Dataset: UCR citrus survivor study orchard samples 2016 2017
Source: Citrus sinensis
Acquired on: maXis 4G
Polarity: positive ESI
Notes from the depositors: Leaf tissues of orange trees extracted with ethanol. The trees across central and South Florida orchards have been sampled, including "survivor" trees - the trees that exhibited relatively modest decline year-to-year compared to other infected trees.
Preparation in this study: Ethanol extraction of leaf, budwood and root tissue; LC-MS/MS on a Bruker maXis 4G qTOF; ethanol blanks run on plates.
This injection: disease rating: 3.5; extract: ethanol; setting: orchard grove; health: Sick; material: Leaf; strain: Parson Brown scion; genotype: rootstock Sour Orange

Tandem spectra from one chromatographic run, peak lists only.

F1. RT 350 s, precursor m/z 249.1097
>50%:
249.111
<10%:
123.118 134.943 136.968 157.009 159.117 184.971 185.047 200.949 207.137 211.030 212.941 219.173 221.082 227.040 238.068

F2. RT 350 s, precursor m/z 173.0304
>50%:
150.015
10-50%:
132.002 170.042
<10%:
104.005 128.991 130.011 148.016 149.993 160.052 170.028

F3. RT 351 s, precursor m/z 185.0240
>50%:
170.041
10-50%:
84.961 144.983 155.036 156.975 159.025 164.059 168.017 170.210 179.028 181.201 183.055
<10%:
133.169 161.034 163.006 175.040 179.200 182.044

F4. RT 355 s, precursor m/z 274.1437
>50%:
229.089 229.994 234.953
10-50%:
82.943 106.086 116.056 141.016 143.995 158.924 189.044 204.042 204.963 208.965 210.114 223.071 224.895 226.941 230.082 232.930 235.947 239.924 239.952 249.087 252.951 254.191 257.968 260.077 265.098

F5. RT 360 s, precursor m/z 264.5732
>50%:
226.034 244.032
10-50%:
85.064 170.969 184.042 185.063 187.016 190.027 195.997 198.966 202.003 205.005 211.029 216.977 227.034 229.011 232.130 235.947 240.011 241.063 243.036 245.055 245.267 247.049 253.039 254.051 255.158 262.067

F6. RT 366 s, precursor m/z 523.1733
>50%:
265.083
10-50%:
266.086 281.079
<10%:
259.100 282.087 297.089 299.089 399.136 400.133

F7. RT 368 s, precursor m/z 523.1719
>50%:
265.085
10-50%:
266.089 281.080 498.495
<10%:
240.977 242.095 259.099 265.048 265.196 267.108 282.855 288.082 288.214 289.103 296.085 299.091 338.820 392.109 403.443 418.809 422.102 429.302 470.853 470.914 492.737 501.540 507.524 519.498

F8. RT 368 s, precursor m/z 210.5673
>50%:
176.042 185.047
10-50%:
167.041 186.968 194.056 199.061 208.060
<10%:
121.106 123.009 126.016 128.954 143.996 145.012 147.020 149.030 158.030 167.915 168.042 172.958 182.154 185.195 188.052 194.991 196.766 197.058 198.979 206.064 207.957

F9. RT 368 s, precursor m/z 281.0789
>50%:
281.079
<10%:
114.970 115.074 120.997 140.896 141.015 143.995 169.033 185.084 192.243 200.020 202.952 203.938 212.924 220.932 235.949 239.009 259.103 260.997 264.948 279.109

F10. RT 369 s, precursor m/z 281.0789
>50%:
85.061 119.002 172.050 182.936 211.966 233.919 234.957 252.922 253.932 259.984 261.188 266.995 268.033 270.917
10-50%:
129.035 161.135 201.110 222.102 223.087 269.188

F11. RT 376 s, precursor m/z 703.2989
>50%:
703.302
10-50%:
497.186 657.251 658.261 700.362
<10%:
460.019 483.171 484.172 498.184 515.188 516.833 525.202 525.219 528.166 538.310 543.177 556.192 557.194 558.203 630.226 631.246 633.263 659.258 660.255 660.282 685.294 699.343 701.363

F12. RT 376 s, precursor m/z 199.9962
>50%:
199.996
10-50%:
140.068 158.003 160.984 168.049 175.970 176.012 187.070 194.053 194.992
<10%:
117.949 153.977 155.975 158.030 158.971 167.996 168.965 170.065 176.980 181.983 184.940 185.044 193.980 197.984

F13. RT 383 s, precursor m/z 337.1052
>50%:
337.105
10-50%:
308.913
<10%:
130.965 149.016 154.947 160.005 163.108 191.155 198.089 203.072 221.000 250.940 260.102 266.072 281.086 287.004 294.925 296.896 301.970 303.197 308.869 308.945 327.910 328.057 331.216 335.067

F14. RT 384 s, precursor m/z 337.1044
>50%:
337.105
10-50%:
294.917 299.058
<10%:
99.982 193.038 226.897 242.050 259.084 266.957 290.034 290.086 291.088 294.979 295.016 295.930 296.898 301.032 301.915 303.977 306.065 308.906 312.930 314.844 317.939 320.992 326.082 327.676 335.238

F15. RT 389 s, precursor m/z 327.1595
>50%:
327.162
10-50%:
239.070 241.048 259.100 271.099 281.075 285.107 297.108 325.247
<10%:
77.005 171.050 179.082 182.071 185.133 192.991 205.074 211.072 217.052 229.043 242.079 243.868 252.945 262.863 283.150 286.101 301.950 303.064 304.026

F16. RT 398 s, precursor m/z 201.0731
>50%:
168.044 176.977 178.055
10-50%:
131.051 145.001 151.047 152.944 158.068 177.039 177.086 177.979 178.012 187.057 188.049 189.147 190.069 192.043 192.072 194.992 197.059 198.054 198.101

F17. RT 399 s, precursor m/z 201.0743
>50%:
176.982 178.058 187.066 191.069
10-50%:
108.078 128.947 156.080 156.963 158.969 159.972 162.040 163.026 169.047 171.042 173.057 176.962 177.025 177.982 178.034 181.985 189.060 190.062 191.140 192.067 194.951 197.997 198.055 201.071

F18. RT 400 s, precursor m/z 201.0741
>50%:
176.977 178.059 187.066 201.077
10-50%:
95.084 140.034 152.062 154.980 157.018 168.047 181.035 186.058 187.009 189.992 193.062 194.987 198.053 198.102 199.161
<10%:
192.077

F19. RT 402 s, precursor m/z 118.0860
>50%:
118.086
<10%:
85.939

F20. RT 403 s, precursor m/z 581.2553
>50%:
581.260
10-50%:
337.098
<10%:
125.098 229.072 232.906 258.114 261.938 272.954 280.992 316.042 324.152 350.148 356.133 383.812 407.854 413.184 435.210 442.024 453.810 482.154 488.912 489.964 493.152 497.115 521.217 525.477 569.963 578.210

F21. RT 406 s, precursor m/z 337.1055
>50%:
335.124
<10%:
132.096 191.072 195.045 199.071 219.111 229.091 238.932 252.134 254.877 255.041 256.042 258.907 290.892 291.027 294.910 295.055 298.881 302.864 309.907 312.936 313.906 314.146 317.087 317.228 321.902 326.916 335.233

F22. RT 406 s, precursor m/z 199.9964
>50%:
199.999
10-50%:
114.977 129.066 134.972 152.937 155.990 158.077 161.053 167.040 167.212 168.962 170.025 174.972 175.975 176.017 176.981 181.052 185.053 192.050 194.989 198.054
<10%:
135.100 140.957 157.999 158.970 175.954 185.098 189.040

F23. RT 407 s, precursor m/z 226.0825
>50%:
184.970
10-50%:
90.976 125.061 135.946 136.116 137.132 145.100 153.134 160.984 162.008 162.935 165.071 172.967 175.044 176.121 181.123 185.033 186.961 187.037 193.057 196.062 197.014 199.925 201.086 203.065 207.089 211.079 215.041

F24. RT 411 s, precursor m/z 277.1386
>50%:
277.140
10-50%:
156.037 216.970 234.950
<10%:
79.057 95.085 98.975 100.973 115.078 123.080 130.010 131.001 135.082 147.035 149.012 150.024 167.024 198.962 211.988 227.937 229.993 232.982 233.028 243.922 247.999 248.945 253.997 275.283

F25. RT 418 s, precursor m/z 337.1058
>50%:
337.105
10-50%:
277.120 300.907
<10%:
121.105 177.979 191.150 198.106 198.994 203.175 209.982 259.016 269.919 272.887 283.025 295.907 304.905 305.045 305.085 306.701 308.667 310.067 314.916 315.921 316.915 319.286 324.852 328.070 335.187

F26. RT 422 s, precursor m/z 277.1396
>50%:
277.138
10-50%:
216.971 229.997 252.966
<10%:
112.981 130.997 140.983 149.012 152.951 155.003 156.032 171.048 191.029 198.931 203.029 208.929 217.037 222.096 230.930 230.971 231.998 232.877 233.103 234.988 248.003 253.009 258.938 275.275

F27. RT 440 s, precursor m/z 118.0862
>50%:
118.085
10-50%:
106.136

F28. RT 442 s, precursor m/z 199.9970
>50%:
199.998
10-50%:
84.962 125.001 167.037 174.973 176.037 176.968 177.971 179.188 184.050 185.052 190.072 194.986 197.061
<10%:
123.075 158.003 174.196 175.970 186.977

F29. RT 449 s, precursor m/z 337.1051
>50%:
337.108
10-50%:
296.912 314.923
<10%:
198.978 226.958 229.084 243.979 257.214 259.098 276.890 290.903 290.933 291.071 297.798 303.060 303.893 306.889 307.697 307.895 308.907 319.154 319.216 330.917 332.925 334.080 335.222

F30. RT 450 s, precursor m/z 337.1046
>50%:
337.106
10-50%:
294.921 305.991 308.912
<10%:
189.053 190.971 193.038 229.051 229.085 263.850 270.889 276.913 280.094 296.876 301.352 306.219 308.179 308.215 308.950 312.934 313.931 314.342 316.949 330.916 332.212 332.918 335.126 335.213

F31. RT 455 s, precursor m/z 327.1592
>50%:
327.164
10-50%:
133.074 239.071 240.082 273.118 308.010
<10%:
101.058 118.922 131.002 175.035 187.147 198.015 205.049 212.920 217.086 230.070 241.054 260.110 263.905 269.127 271.099 272.743 280.107 281.906 285.109 286.011 297.125 300.173

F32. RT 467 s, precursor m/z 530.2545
>50%:
189.054 485.195
10-50%:
131.051 190.060 203.069 283.134 363.087 486.198 530.249
<10%:
188.045 204.076 215.061 229.084 255.107 269.118 283.097 284.137 285.143 295.132 303.087 310.152 326.890 351.099 377.110 387.174 388.318 471.902 519.219

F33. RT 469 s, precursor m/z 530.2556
>50%:
485.195
10-50%:
189.057 190.058 203.070 486.197
<10%:
131.051 159.048 187.042 199.038 206.132 229.079 255.105 270.922 271.089 283.134 286.076 322.334 323.052 367.924 368.877 377.098 398.875 435.859 450.314 452.508 465.867 478.123 480.997

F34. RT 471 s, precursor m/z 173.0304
>50%:
150.013
<10%:
122.017 133.010 137.058 157.077 170.040 170.171

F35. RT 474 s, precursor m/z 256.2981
>50%:
256.299
10-50%:
146.019 158.938 172.073 177.058 186.935 187.035 189.058 199.042 205.051 213.058 217.051 217.091 223.040 228.085 229.047 233.974 234.944 240.158 241.101 243.057 243.958 252.953 253.101
<10%:
159.086 174.023 194.945 216.042

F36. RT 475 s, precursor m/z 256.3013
>50%:
189.053 229.052 252.950 256.301
10-50%:
128.061 164.896 173.060 185.062 199.067 201.983 202.030 205.053 217.052 217.084 219.073 220.136 222.933 224.212 227.069 230.138 230.934 231.064 232.989 240.935 243.069 249.202 250.936 252.029

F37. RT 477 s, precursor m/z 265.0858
>50%:
195.053 218.069
10-50%:
80.946 84.959 85.100 86.958 119.084 123.072 159.029 160.039 172.999 177.042 182.051 233.010 240.942 242.072 247.018 250.023
<10%:
154.944 159.000 179.069 200.060 223.072 231.930 241.091 243.063 244.928

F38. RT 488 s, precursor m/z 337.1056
>50%:
337.105
10-50%:
116.990 174.000 230.091 234.141 250.936 278.981 281.090 294.922 296.079 306.099 315.056 328.992
<10%:
81.069 154.940 158.928 248.946 304.114 308.897 311.208 321.373 326.913 329.880 330.943

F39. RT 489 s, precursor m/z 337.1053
>50%:
337.102
10-50%:
149.016 213.054 229.082 235.113 238.876 308.902 310.907 325.381 330.910 331.899
<10%:
171.133 219.074 258.902 306.907 312.930 318.172 334.063 335.212

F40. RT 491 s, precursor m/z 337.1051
>50%:
337.107
10-50%:
135.116 196.951 217.144 299.802 305.009 309.086 326.123
<10%:
145.066 149.086 160.092 227.261 230.095 231.103 253.933 259.095 271.910 271.953 290.886 291.200 308.908 309.903 328.102 335.259 335.307

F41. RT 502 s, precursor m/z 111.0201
>50%:
88.006 96.009 97.009 99.011
10-50%:
74.995 77.996 87.003 96.995 97.026 106.016

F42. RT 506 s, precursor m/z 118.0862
>50%:
118.087
<10%:
117.060 117.961

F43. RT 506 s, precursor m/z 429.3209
>50%:
429.321
10-50%:
409.854
<10%:
158.997 174.165 197.052 226.919 257.850 281.074 285.904 287.912 300.892 309.913 329.887 340.419 341.392 364.437 373.073 381.352 381.867 385.251 398.867 399.832 399.916 401.838 406.929 423.993 427.160 427.359

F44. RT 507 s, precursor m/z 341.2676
>50%:
341.267
10-50%:
266.945 282.080
<10%:
105.033 129.089 132.986 181.009 213.056 235.898 237.959 240.886 240.934 267.914 271.913 272.942 280.035 284.131 291.898 301.069 305.091 306.689 309.880 309.908 313.866 317.098 317.686 319.886 322.924

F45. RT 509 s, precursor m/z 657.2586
>50%:
597.242 657.253
10-50%:
399.867 468.188 470.182 481.149 497.181 572.220 598.237 599.238 629.257 654.306 655.300
<10%:
337.089 430.153 439.187 441.185 442.208 442.852 467.159 467.211 497.215 525.801 552.476 569.238 570.256 593.156 627.329

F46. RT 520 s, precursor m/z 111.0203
>50%:
96.007 97.010 97.030 104.969
10-50%:
88.004 89.004 92.949 96.997 98.006 99.012 99.941 100.034 106.016 109.017

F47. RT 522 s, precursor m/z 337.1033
>50%:
337.100
10-50%:
198.964 224.197 226.209 230.930 242.910 272.881 294.001 294.906 306.877 308.905 310.828 311.863 311.892 315.897 315.974 324.185 327.198 330.928
<10%:
157.019 241.049 250.816 294.215 295.008 315.073 331.001 335.172 335.417

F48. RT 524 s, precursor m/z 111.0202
>50%:
96.009 106.013
10-50%:
87.004 88.006 88.023 97.008 97.030 108.103 109.023

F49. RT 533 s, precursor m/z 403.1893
>50%:
403.192
10-50%:
195.150 286.065 287.060 323.009 345.109 373.093
<10%:
204.794 204.869 221.119 229.086 251.868 274.901 277.857 290.133 296.982 311.303 319.821 343.137 350.095 366.190 379.069 380.357 385.839 388.884 398.868 401.212 401.312

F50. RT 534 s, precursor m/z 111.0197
>50%:
97.012 101.012 106.014
10-50%:
79.019 87.004 88.002 88.024 98.004 109.021

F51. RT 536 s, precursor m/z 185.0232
>50%:
160.993 162.009 170.040 172.970 178.998 179.979
10-50%:
125.984 127.974 142.960 142.981 144.991 145.954 152.033 156.885 156.960 164.041 171.083 175.962 177.022 180.013 180.983 181.010 182.052 182.125
